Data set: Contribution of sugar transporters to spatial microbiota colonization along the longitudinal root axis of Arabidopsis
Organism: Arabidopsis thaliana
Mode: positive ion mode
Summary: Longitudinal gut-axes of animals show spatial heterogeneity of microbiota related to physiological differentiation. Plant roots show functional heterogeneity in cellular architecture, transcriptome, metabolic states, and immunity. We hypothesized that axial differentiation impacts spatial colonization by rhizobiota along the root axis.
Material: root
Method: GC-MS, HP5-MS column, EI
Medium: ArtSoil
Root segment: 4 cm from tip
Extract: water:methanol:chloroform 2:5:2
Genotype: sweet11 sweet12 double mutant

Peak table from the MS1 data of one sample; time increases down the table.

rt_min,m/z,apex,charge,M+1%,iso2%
9.51,67.0,7.4e3,-,-,-
9.51,81.0,6.8e3,-,-,-
9.51,141.1,2.8e3,-,-,-
9.51,171.1,2.5e3,-,-,-
9.51,185.0,1.8e3,-,-,-
9.51,101.0,1.7e3,-,-,-
9.51,172.1,1.4e3,-,-,-
9.52,82.1,1.1e4,-,-,-
9.52,157.1,7.2e3,1,19,20
9.52,86.1,4.2e3,-,-,-
9.52,68.1,2.9e3,-,-,-
9.52,153.1,1.8e3,-,-,-
9.53,155.1,1.3e3,-,-,-
9.54,240.0,1.8e3,-,-,-
9.55,256.0,2.0e3,-,-,-
9.55,241.1,8.9e3,1,21,12
9.59,151.0,1.9e3,-,-,-
9.60,193.0,9.9e3,1,17,-
9.60,119.0,8.0e3,1,14,8
9.60,91.1,3.4e3,-,-,-
9.60,89.0,2.8e3,-,-,-
9.60,150.0,2.4e3,-,-,-
9.60,84.0,1.7e3,-,-,-
9.60,117.0,1.2e4,-,-,-
9.60,132.0,1.1e4,-,-,-
9.60,114.0,1.0e4,-,-,-
9.60,101.0,8.9e3,-,-,-
9.60,103.0,8.6e3,-,-,-
9.60,72.1,7.3e3,-,-,-
9.60,221.1,7.1e3,1,22,10
9.60,115.0,6.7e3,-,-,-
9.60,191.1,5.3e3,1,22,-
9.60,163.0,4.1e3,-,-,-
9.60,172.0,4.0e3,-,-,-
9.60,102.0,3.9e3,-,-,-
9.60,85.0,3.7e3,-,-,-
9.60,208.0,3.5e3,-,-,-
9.60,70.0,3.3e3,-,-,-
9.60,144.0,3.1e3,-,-,-
9.60,88.0,2.8e3,-,-,-
9.60,158.0,2.5e3,-,-,-
9.60,87.0,2.2e3,-,-,-
9.60,175.0,2.0e3,-,-,-
9.60,61.0,1.9e3,-,-,-
9.60,202.0,1.8e3,-,-,-
9.60,104.0,1.4e3,-,-,-
9.61,190.0,7.4e3,-,-,-
9.61,217.1,5.0e3,-,-,-
9.61,174.0,4.6e3,-,-,-
9.61,118.0,3.4e3,-,-,-
9.61,86.0,2.4e3,-,-,-
9.61,173.0,2.3e3,-,-,-
9.61,99.1,2.3e3,-,-,-
9.61,142.9,1.9e3,-,-,-
9.61,128.0,1.8e3,-,-,-
9.61,113.0,1.7e3,-,-,-
9.61,162.0,1.5e3,-,-,-
9.61,142.0,1.4e3,-,-,-
9.61,184.9,1.6e3,-,-,-
9.64,281.0,1.6e3,-,-,-
9.64,230.0,1.4e3,-,-,-
9.65,221.0,2.3e3,-,-,-
9.65,215.1,1.7e3,-,-,-
9.65,254.9,1.3e3,1,23,-
9.67,129.0,1.7e3,-,-,-
9.72,179.0,1.5e3,-,-,-
9.72,202.0,1.7e3,-,-,-
9.72,243.0,1.4e3,-,-,-
9.76,101.0,2.1e3,-,-,-
9.76,247.1,2.4e3,1,19,16
9.76,116.0,1.9e3,-,-,-
9.79,93.0,1.7e3,-,-,-
9.79,107.9,1.5e3,-,-,-
9.79,121.0,1.4e3,-,-,-
9.80,95.0,1.9e3,-,-,-
9.80,136.0,1.6e3,-,-,-
9.80,240.0,4.2e3,1,23,16
9.81,281.0,1.7e3,1,27,-
9.82,221.0,3.4e3,-,-,-
9.82,143.0,5.7e3,-,-,-
9.82,234.1,4.6e3,-,-,-
9.82,233.1,3.8e3,-,-,-
9.82,116.0,3.5e3,-,-,-
9.82,307.1,2.9e3,-,-,-
9.82,203.1,2.1e3,-,-,-
9.82,245.0,1.6e3,-,-,-
9.82,235.0,1.4e3,-,-,-
9.82,144.0,1.3e3,-,-,-
9.82,306.2,8.1e3,-,-,-
9.83,145.1,1.1e4,-,-,-
9.83,185.0,2.0e3,-,-,-
9.83,219.1,1.8e3,-,-,-
9.83,111.1,4.2e3,-,-,-
9.83,146.1,2.6e3,-,-,-
9.83,303.1,1.8e3,-,-,-
9.83,83.0,1.6e3,-,-,-
9.83,213.0,1.3e3,-,-,-
9.87,217.0,2.2e3,-,-,-
9.89,116.1,2.4e3,-,-,-
9.90,176.0,2.0e3,-,-,-
